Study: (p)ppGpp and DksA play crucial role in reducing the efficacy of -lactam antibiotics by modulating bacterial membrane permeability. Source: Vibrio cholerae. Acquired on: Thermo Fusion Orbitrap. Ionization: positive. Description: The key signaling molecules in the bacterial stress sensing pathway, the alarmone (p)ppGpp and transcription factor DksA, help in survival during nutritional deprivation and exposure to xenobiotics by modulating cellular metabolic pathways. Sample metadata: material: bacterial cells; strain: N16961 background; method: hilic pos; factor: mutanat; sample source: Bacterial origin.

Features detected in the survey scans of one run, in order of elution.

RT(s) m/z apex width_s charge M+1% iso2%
684 350.7642 9.4e3 397 - - -
684 427.3784 8.1e3 71 - - -
684 474.6033 4.5e3 7 - - -
686 364.7330 8.8e3 280 - - -
686 374.6860 7.3e3 213 - - -
686 360.9781 5.5e3 44 - - -
686 558.5854 4.9e3 213 - - -
686 534.5589 4.6e3 19 - - -
688 392.6516 4.9e3 48 - - -
688 234.2428 4.8e3 69 - - -
688 252.9189 4.7e3 39 - - -
688 452.7183 4.5e3 82 - - -
691 376.7880 6.6e3 46 - - -
691 87.0442 4.4e3 57 - - -
693 394.3469 6.0e3 62 - - -
695 146.1652 1.2e4 456 - - -
695 195.1228 9.2e3 62 - - -
695 300.8117 4.8e3 37 - - -
700 99.1170 1.0e4 373 - - -
700 572.6772 6.1e3 188 - - -
703 314.7876 1.1e4 390 - - -
705 312.7616 5.0e3 142 - - -
705 382.7049 4.9e3 16 - - -
707 352.7619 6.9e3 350 - - -
709 134.0813 4.5e3 7 - - -
711 116.0529 4.9e3 69 - - -
712 195.1227 8.7e3 27 - - -
712 320.7222 7.4e3 20 - - -
714 306.7400 6.0e3 23 - - -
716 380.7070 7.1e3 236 - - -
718 596.7034 5.9e3 174 - - -
718 320.3160 4.6e3 96 - - -
720 251.9811 5.4e3 39 - - -
721 332.1624 5.0e3 73 - - -
721 420.6731 5.0e3 18 - - -
723 187.1264 6.0e3 103 - - -
723 167.0485 5.1e3 105 - - -
723 474.6031 4.9e3 53 - - -
723 252.8627 4.9e3 18 - - -
725 390.6600 5.0e3 99 - - -
